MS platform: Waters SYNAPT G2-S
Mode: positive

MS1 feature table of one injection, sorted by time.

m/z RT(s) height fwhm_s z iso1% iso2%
810.979 521 5.5e2 5 1 66 -
695.983 521 4.5e2 8 - - -
753.482 521 4.5e2 7 1 71 -
122.027 522 1.4e3 7 - - -
195.025 522 1.2e3 5 - - -
120.011 522 9.8e2 18 - - -
153.999 522 8.2e2 6 - - -
568.984 522 6.7e2 6 - - -
683.976 522 5.7e2 6 - - -
453.991 522 5.6e2 6 - - -
153.979 522 5.0e2 6 - - -
263.012 523 5.7e2 6 - - -
255.103 524 6.4e2 5 - - -
363.165 525 8.4e2 6 1 17 -
273.143 526 4.7e2 14 - - -
335.073 527 7.6e2 7 - - -
259.141 529 5.7e2 13 - - -
203.066 530 2.2e3 8 1 13 -
221.076 530 2.2e3 5 - - -
130.050 530 2.1e3 7 - - -
106.050 530 7.5e2 5 - - -
243.058 530 5.8e2 6 - - -
186.040 530 4.5e2 7 - - -
283.127 530 4.4e2 14 - - -
175.071 531 7.9e2 6 - - -
206.044 531 7.6e2 11 1 23 -
262.103 531 5.1e2 6 - - -
277.139 532 9.0e2 10 1 16 23
262.139 532 6.5e2 7 - - -
147.112 532 5.3e2 9 - - -
209.059 532 5.2e2 8 - - -
259.129 534 1.4e3 13 - - -
273.119 534 8.4e2 9 - - -
280.187 534 7.9e2 11 - - -
545.110 534 6.6e2 4 - - -
248.088 534 6.5e2 7 - - -
333.166 534 4.7e2 6 - - -
472.155 534 4.5e2 5 - - -
230.077 534 4.4e2 13 - - -
173.056 534 4.3e2 6 - - -
256.081 534 4.3e2 10 - - -
260.087 535 1.6e3 9 - - -
114.066 535 7.0e2 5 - - -
347.157 535 5.9e2 11 - - -
364.063 536 1.6e3 13 - - -
158.092 536 6.3e2 30 - - -
252.171 536 4.4e2 13 - - -
267.134 537 1.7e3 32 - - -
158.129 537 1.7e3 19 - - -
116.070 537 1.5e3 24 - - -
332.145 537 8.0e2 5 - - -
328.124 537 7.4e2 6 - - -
533.219 537 5.9e2 7 - - -
443.165 537 5.6e2 4 - - -
255.134 538 2.1e3 12 1 18 -
253.155 538 6.0e2 10 - - -
237.159 538 5.3e2 16 - - -
283.130 538 5.2e2 14 - - -
408.052 538 4.9e2 16 - - -
412.123 539 1.8e3 4 1 21 -
426.139 539 1.7e3 4 1 20 -
269.150 539 6.4e2 10 - - -
238.155 540 8.1e2 19 - - -
112.050 540 5.2e2 6 - - -
180.102 541 2.5e3 9 1 11 -
279.155 541 1.8e3 21 1 16 -
247.105 541 9.1e2 6 1 22 -
298.096 542 2.2e3 12 1 22 -
319.124 542 8.3e2 6 - - -
263.078 542 8.1e2 7 - - -
136.062 542 7.7e2 19 - - -
110.060 542 5.2e2 19 - - -
243.134 542 5.0e2 21 - - -
374.128 542 4.4e2 8 - - -
147.076 542 4.4e2 6 - - -
248.087 543 7.2e2 6 - - -
303.064 543 4.6e2 5 - - -
301.114 543 4.4e2 4 - - -
268.165 544 2.4e3 13 1 24 -
287.966 544 8.3e2 5 - - -
773.347 544 4.6e2 4 - - -
321.076 544 4.6e2 14 - - -
408.162 544 4.5e2 5 - - -
284.331 545 1.1e3 52 - - -
124.087 545 8.6e2 27 - - -
290.145 545 6.3e2 8 - - -
428.176 546 1.8e3 5 - - -
410.165 546 1.1e3 4 - - -
138.055 546 7.2e2 19 - - -
245.057 546 5.6e2 16 - - -
170.092 547 1.0e3 13 - - -
819.282 547 7.5e2 7 - - -
165.055 547 6.3e2 3 - - -
396.067 547 6.2e2 7 - - -
136.076 547 5.3e2 5 - - -
380.094 547 4.9e2 6 - - -
273.119 549 7.3e2 6 - - -
540.167 549 4.4e2 6 - - -
124.087 550 9.7e2 18 - - -
227.111 550 9.1e2 35 - - -
237.091 550 5.1e2 7 - - -
224.140 550 4.9e2 9 - - -
248.141 550 4.7e2 11 - - -
152.057 551 8.1e2 13 - - -
189.087 551 7.7e2 15 - - -
401.122 551 5.3e2 7 - - -
369.041 551 5.0e2 7 - - -
142.050 551 4.7e2 7 - - -
304.161 552 1.0e3 8 - - -
470.149 552 5.6e2 11 1 22 -
406.171 552 5.1e2 4 - - -
425.237 552 4.4e2 8 - - -
249.145 553 1.9e3 7 1 12 -
308.098 553 1.3e3 6 - - -
688.170 553 1.2e3 6 - - -
290.087 554 2.1e3 6 1 13 -
672.193 554 1.2e3 6 - - -
610.198 554 6.7e2 6 - - -
204.087 554 6.2e2 13 - - -
197.044 554 4.9e2 6 - - -
289.049 555 2.4e3 6 1 11 -
243.043 555 2.2e3 6 - - -
307.060 555 1.5e3 4 - - -
214.017 555 1.0e3 5 - - -
271.039 555 9.1e2 6 - - -
277.139 555 8.8e2 4 - - -
284.026 555 8.0e2 7 - - -
200.038 555 7.3e2 12 - - -
273.145 555 6.4e2 23 - - -
454.155 555 5.4e2 6 - - -
305.146 555 5.3e2 16 - - -
321.130 555 5.1e2 6 - - -
186.022 556 2.2e3 12 1 9 -
275.160 556 1.5e3 15 - - -
210.113 556 1.4e3 27 - - -
819.288 556 1.0e3 6 1 37 -
204.033 556 6.7e2 13 - - -
293.171 556 6.6e2 16 - - -
213.123 556 6.1e2 6 - - -
261.145 556 5.2e2 17 - - -
264.054 557 9.5e2 12 - - -
425.240 557 6.6e2 7 - - -
576.758 557 6.5e2 10 - - -
698.259 557 4.3e2 8 - - -
495.097 558 1.2e3 4 - - -
349.137 558 1.1e3 8 - - -
270.009 558 7.3e2 4 - - -
327.031 558 5.8e2 11 - - -
310.138 558 5.5e2 23 - - -
314.037 558 5.1e2 5 - - -
146.044 558 5.1e2 5 - - -
238.038 559 1.4e3 5 - - -
292.159 559 7.1e2 21 - - -
313.017 559 6.9e2 4 - - -
335.156 559 6.1e2 16 - - -
251.160 559 5.2e2 12 - - -
202.017 559 4.9e2 5 - - -
232.027 559 4.6e2 7 - - -
221.011 559 4.5e2 5 - - -
462.183 561 5.4e2 4 - - -
684.202 561 5.4e2 51 - - -
241.031 561 4.5e2 14 - - -
534.099 562 1.4e3 5 - - -
250.038 562 1.4e3 13 - - -
296.097 562 7.2e2 13 - - -
398.069 562 6.0e2 5 - - -
758.221 562 5.7e2 28 1 73 71
189.135 563 1.2e3 31 - - -
283.140 563 1.1e3 6 - - -
206.045 563 8.7e2 18 - - -
218.048 563 5.4e2 15 - - -
394.074 564 1.0e3 6 - - -
334.338 565 9.7e2 19 - - -
144.102 565 6.6e2 14 - - -
245.113 566 7.3e2 9 - - -
216.134 566 5.1e2 8 - - -
199.108 567 9.4e2 13 - - -
313.015 567 6.2e2 5 - - -
546.214 567 5.1e2 4 - - -
345.025 567 4.6e2 6 - - -
220.027 567 4.3e2 5 - - -
284.122 568 6.3e2 8 - - -
315.083 568 4.7e2 14 - - -
300.095 568 4.6e2 8 - - -
128.071 569 9.8e2 10 - - -
277.151 569 7.4e2 11 1 17 -
289.150 570 1.4e3 18 - - -
156.066 570 1.0e3 36 1 20 -
219.134 570 1.0e3 8 - - -
298.052 570 7.3e2 5 - - -
244.129 570 4.8e2 15 - - -
354.167 570 4.8e2 6 - - -
491.086 571 2.2e3 4 1 36 -
394.074 571 1.9e3 4 - - -
197.139 571 1.5e3 9 1 15 -
616.257 571 9.4e2 8 1 45 -
138.055 571 7.7e2 20 - - -
290.134 571 4.8e2 7 - - -
146.081 571 4.7e2 12 - - -
205.118 573 2.5e3 6 1 15 -
